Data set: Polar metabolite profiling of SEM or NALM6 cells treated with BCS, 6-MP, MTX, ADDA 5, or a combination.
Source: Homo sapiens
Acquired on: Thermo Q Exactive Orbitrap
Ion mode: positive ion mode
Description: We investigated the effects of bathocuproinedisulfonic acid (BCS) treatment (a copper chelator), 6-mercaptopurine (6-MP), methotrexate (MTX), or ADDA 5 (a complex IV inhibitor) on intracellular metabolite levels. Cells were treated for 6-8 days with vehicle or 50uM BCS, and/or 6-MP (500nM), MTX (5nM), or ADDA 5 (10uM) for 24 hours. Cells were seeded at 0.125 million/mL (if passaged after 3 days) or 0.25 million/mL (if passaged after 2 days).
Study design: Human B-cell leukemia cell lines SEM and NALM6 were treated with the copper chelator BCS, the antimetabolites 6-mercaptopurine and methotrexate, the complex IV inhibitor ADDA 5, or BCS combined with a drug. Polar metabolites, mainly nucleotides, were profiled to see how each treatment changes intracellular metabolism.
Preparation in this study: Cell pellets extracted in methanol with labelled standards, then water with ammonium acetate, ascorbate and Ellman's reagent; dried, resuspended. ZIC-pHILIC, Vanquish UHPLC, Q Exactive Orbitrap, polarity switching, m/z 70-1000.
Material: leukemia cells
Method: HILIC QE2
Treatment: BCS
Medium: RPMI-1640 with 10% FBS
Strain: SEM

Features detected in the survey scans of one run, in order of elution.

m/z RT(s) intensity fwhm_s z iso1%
206.140 43 5.1e5 27 - -
210.135 43 4.7e5 13 - -
108.056 43 4.5e5 9 - -
155.129 43 4.5e5 21 - -
144.113 43 4.1e5 6 - -
90.055 43 3.9e5 9 - -
116.082 43 3.9e5 23 - -
169.145 43 3.8e5 6 - -
224.114 43 3.7e5 16 - -
207.124 43 3.5e5 15 - -
156.113 43 3.5e5 15 - -
249.146 43 3.5e5 15 - -
235.130 43 3.4e5 23 - -
224.151 43 3.0e5 13 - -
171.124 43 2.9e5 11 - -
86.073 43 2.9e5 45 - -
141.114 43 2.8e5 15 - -
105.045 43 2.6e5 15 - -
234.135 43 2.5e5 21 - -
205.120 43 2.5e5 21 - -
237.146 43 2.5e5 11 - -
226.130 43 2.3e5 10 - -
82.065 43 2.3e5 12 - -
127.098 43 2.1e5 23 - -
251.161 43 1.9e5 12 - -
263.161 43 1.7e5 30 - -
221.115 43 1.7e5 26 - -
170.129 43 1.7e5 14 - -
240.145 43 1.7e5 23 - -
277.140 43 1.7e5 15 - -
185.140 43 1.6e5 11 - -
247.166 43 1.6e5 15 - -
143.093 43 1.5e5 20 - -
144.175 43 1.5e5 41 - -
158.129 43 1.5e5 24 - -
256.130 43 1.4e5 45 - -
274.141 43 1.4e5 24 - -
124.051 45 1.3e6 18 - -
166.098 45 1.3e6 123 - -
150.103 45 1.0e6 23 - -
152.082 45 8.0e5 21 - -
123.067 45 5.8e5 20 - -
141.066 45 5.6e5 15 - -
193.109 45 5.2e5 15 - -
195.088 45 5.0e5 15 - -
168.077 45 4.9e5 13 - -
129.066 45 4.5e5 16 - -
199.119 45 4.3e5 27 - -
182.093 45 4.1e5 13 - -
139.062 45 4.0e5 21 - -
152.101 45 3.4e5 29 - -
209.103 45 3.1e5 15 - -
180.077 45 3.1e5 10 - -
192.088 45 3.1e5 21 - -
177.077 45 3.0e5 24 - -
85.079 45 2.9e5 15 - -
171.088 45 2.9e5 23 - -
184.108 45 2.8e5 20 - -
139.050 45 2.8e5 21 - -
154.061 45 2.7e5 17 - -
232.119 45 2.6e5 9 - -
263.125 45 2.6e5 13 - -
210.099 45 2.6e5 13 - -
186.087 45 2.5e5 23 - -
151.062 45 2.5e5 23 - -
181.072 45 2.4e5 20 - -
245.114 45 2.3e5 9 - -
211.119 45 2.3e5 18 - -
238.130 45 2.3e5 18 - -
196.083 45 2.3e5 17 - -
227.114 45 2.1e5 20 - -
250.130 45 2.1e5 18 - -
198.087 45 2.0e5 9 - -
133.061 45 2.0e5 17 - -
199.083 45 2.0e5 23 - -
207.088 45 1.9e5 12 - -
180.113 45 1.9e5 23 - -
198.099 45 1.7e5 12 - -
234.098 45 1.7e5 47 - -
230.103 45 1.7e5 12 - -
249.109 45 1.6e5 18 - -
254.125 45 1.5e5 27 - -
162.103 45 1.5e5 17 - -
221.103 45 1.4e5 27 - -
141.102 45 1.4e5 63 - -
251.125 45 1.3e5 13 - -
194.093 45 1.3e5 20 - -
177.114 46 7.5e5 39 - -
187.098 46 2.5e5 13 - -
169.072 46 2.4e5 18 - -
173.103 46 1.7e5 12 - -
215.104 46 1.7e5 27 - -
160.108 46 1.5e5 15 - -
146.071 46 1.4e5 42 - -
162.066 46 1.3e5 27 - -
164.093 48 6.9e5 51 - -
73.076 48 5.5e5 18 - -
102.066 48 4.4e5 26 - -
126.093 48 3.2e5 6 - -
200.103 48 1.4e5 20 - -
